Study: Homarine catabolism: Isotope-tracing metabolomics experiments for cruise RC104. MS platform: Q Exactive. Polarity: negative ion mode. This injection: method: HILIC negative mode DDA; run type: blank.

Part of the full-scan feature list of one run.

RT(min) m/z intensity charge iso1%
5.42 212.1236 1.5e4 - -
5.42 203.8613 1.2e4 - -
5.44 61.0165 6.5e4 - -
5.44 186.9575 1.6e4 - -
5.44 111.0186 1.0e4 - -
5.47 61.0024 1.8e4 - -
5.49 158.9106 3.2e4 - -
5.49 252.9297 2.2e4 - -
5.49 265.1569 1.4e4 - -
5.51 207.9442 4.7e4 - -
5.51 211.7861 1.2e4 - -
5.53 176.8423 4.1e4 - -
5.53 292.9225 1.7e4 - -
5.53 151.9099 1.5e4 - -
5.53 211.0663 1.1e4 - -
5.55 207.0657 6.0e4 - -
5.55 178.8394 2.3e4 - -
5.55 474.2854 1.1e4 - -
5.58 211.2788 5.0e4 - -
5.58 212.3616 1.2e4 - -
5.60 61.0184 4.5e4 - -
5.60 61.0360 3.4e4 - -
5.60 61.1153 2.2e4 - -
5.60 157.0105 1.1e4 - -
5.62 61.0165 5.9e4 - -
5.62 178.8420 3.6e4 - -
5.64 96.0077 1.1e4 - -
5.64 134.8934 1.1e4 - -
5.64 160.9531 1.1e4 - -
5.69 212.8740 4.8e4 - -
5.69 143.9144 1.0e4 - -
5.71 211.2789 4.7e4 - -
5.71 173.0445 1.6e4 - -
5.71 103.9975 1.3e4 - -
5.76 61.0167 6.9e4 - -
5.76 61.0039 1.7e4 - -
5.78 61.0364 1.5e4 - -
5.78 123.6506 1.2e4 - -
5.80 273.9166 1.6e4 - -
5.80 337.3302 1.1e4 - -
5.80 157.0102 1.1e4 - -
5.83 92.0240 6.1e4 - -
5.83 82.0285 5.8e4 - -
5.83 123.0551 4.6e4 - -
5.83 136.0504 4.2e4 - -
5.83 65.0132 4.0e4 - -
5.83 110.0347 3.3e4 - -
5.83 107.0430 3.2e4 - -
5.83 134.0347 3.0e4 - -
5.83 121.0507 2.9e4 - -
5.83 150.0661 2.4e4 - -
5.83 108.0553 2.1e4 - -
5.83 65.9972 2.0e4 - -
5.83 159.0665 2.0e4 - -
5.83 147.0664 1.9e4 - -
5.83 93.0080 1.4e4 - -
5.83 156.9953 1.4e4 - -
5.83 108.0190 1.2e4 - -
5.83 78.9655 1.2e4 - -
5.85 68.0128 3.2e4 - -
5.85 138.0660 2.7e4 - -
5.85 61.0255 1.9e4 - -
5.85 138.9403 1.7e4 - -
5.85 125.0343 1.7e4 - -
5.85 77.9682 1.1e4 - -
5.87 101.9795 3.8e4 - -
5.87 212.1237 1.5e4 - -
5.89 212.0252 1.9e4 - -
5.89 236.1242 1.6e4 - -
5.89 157.0859 1.1e4 - -
5.91 294.1788 1.2e4 - -
5.94 313.9091 1.0e4 - -
5.96 220.7921 1.5e4 - -
5.96 157.0105 1.3e4 - -
5.96 160.9532 1.3e4 - -
5.98 265.1572 1.2e4 - -
6.00 61.0165 5.5e4 - -
6.00 180.8390 1.9e4 - -
6.00 157.0106 1.2e4 - -
6.00 71.0125 1.1e4 - -
6.03 132.0555 7.3e4 - -
6.03 133.0507 2.3e4 - -
6.03 131.0350 1.9e4 - -
6.03 115.0055 1.5e4 - -
6.03 123.0187 1.0e4 - -
6.05 145.0507 4.3e4 - -
6.05 105.0444 4.2e4 - -
6.05 211.2792 4.0e4 - -
6.05 211.9114 3.7e4 - -
6.05 68.0128 3.6e4 - -
6.05 134.0348 3.3e4 - -
6.05 122.0347 3.2e4 - -
6.05 159.0664 2.8e4 - -
6.05 147.0665 1.7e4 - -
6.05 113.0343 1.1e4 - -
6.07 164.0342 1.5e4 - -
6.07 147.0188 1.1e4 - -
6.09 238.1272 2.6e4 - -
6.09 91.0387 2.1e4 - -
6.09 211.7862 1.3e4 - -
6.13 121.0282 2.4e4 - -
6.13 355.1869 1.8e4 - -
6.13 250.0362 1.2e4 - -
6.18 180.8390 1.4e4 - -
6.18 297.1526 1.3e4 - -
6.20 95.9844 1.1e4 - -
6.20 184.0064 1.0e4 - -
6.22 96.9835 2.8e4 - -
6.25 96.9760 7.4e4 - -
6.25 212.0264 1.8e4 - -
6.25 158.9552 1.5e4 - -
6.29 134.0711 1.5e4 - -
6.29 134.9720 1.4e4 - -
6.29 65.9972 1.3e4 - -
6.29 212.3616 1.2e4 - -
6.31 82.0397 7.9e4 - -
6.31 84.0077 6.0e4 - -
6.31 92.0240 4.8e4 - -
6.31 212.0181 3.8e4 - -
6.31 212.2369 3.7e4 - -
6.31 108.0553 2.6e4 - -
6.31 163.0615 1.9e4 - -
6.31 157.0509 1.8e4 - -
6.31 186.0775 1.7e4 - -
6.31 164.0706 1.5e4 - -
6.31 171.1016 1.3e4 - -
6.31 334.8956 1.3e4 - -
6.31 157.0859 1.2e4 - -
6.33 61.0360 3.6e4 - -
6.33 179.9574 1.2e4 - -
6.35 211.2790 5.6e4 - -
6.35 211.7861 1.4e4 - -
6.35 211.0663 1.2e4 - -
6.37 141.0002 7.7e4 - -
6.39 212.0163 3.4e4 - -
6.39 194.9050 2.6e4 - -
6.39 157.0107 1.8e4 - -
6.39 114.9004 1.5e4 - -
6.39 117.0544 1.5e4 - -
6.39 156.9953 1.5e4 - -
6.39 312.0108 1.3e4 - -
6.42 172.1208 1.8e4 - -
6.42 170.0812 1.5e4 - -
6.42 71.0125 1.2e4 - -
6.42 103.0135 1.1e4 - -
6.44 65.0132 4.0e4 - -
6.44 133.0507 2.0e4 - -
6.44 212.0249 1.9e4 - -
6.44 147.0663 1.8e4 - -
6.44 124.0003 1.7e4 - -
6.44 160.9531 1.2e4 - -
6.49 101.0594 6.2e4 - -
6.49 310.8773 1.2e4 - -
6.51 170.9958 1.3e4 - -
6.51 134.8636 1.1e4 - -
6.51 184.0064 1.1e4 - -
6.51 198.9536 1.0e4 - -
6.52 96.9760 6.9e4 - -
6.52 61.1153 2.1e4 - -
6.52 104.9267 1.9e4 - -
6.52 77.9683 1.3e4 - -
6.55 188.9384 6.7e4 - -
6.55 302.0239 2.8e4 - -
6.57 107.9328 1.8e4 - -
6.64 131.0348 2.5e4 - -
6.64 61.0178 2.4e4 - -
6.64 281.2481 1.5e4 - -
6.66 212.0183 2.8e4 - -
6.66 140.9851 2.7e4 - -
6.66 244.9052 2.3e4 - -
6.68 132.0191 2.0e4 - -
6.68 119.0337 1.1e4 - -
6.72 93.0081 1.7e4 - -
6.72 171.1016 1.4e4 - -
6.75 137.0344 1.8e4 - -
6.77 212.8740 4.9e4 - -
6.77 61.0168 4.8e4 - -
6.79 105.0445 5.7e4 - -
6.79 131.0351 5.4e4 - -
6.79 65.0132 3.9e4 - -
6.79 133.0507 3.9e4 - -
6.79 136.0504 3.7e4 - -
6.79 80.9155 3.4e4 - -
6.79 150.0661 3.3e4 - -
6.79 107.0237 3.3e4 - -
6.79 159.0663 2.8e4 - -
6.79 147.0664 2.8e4 - -
6.79 186.0775 2.2e4 - -
6.79 146.0711 1.8e4 - -
6.79 144.0556 1.7e4 - -
6.79 108.0554 1.6e4 - -
6.79 162.0662 1.6e4 - -
6.79 108.0190 1.6e4 - -
6.79 90.0084 1.4e4 - -
6.79 96.9104 1.1e4 - -
6.81 163.0614 2.4e4 - -
6.86 228.9313 6.6e4 - -
6.86 204.9123 3.4e4 - -
6.86 152.0454 1.1e4 - -
6.88 154.9463 1.9e4 - -
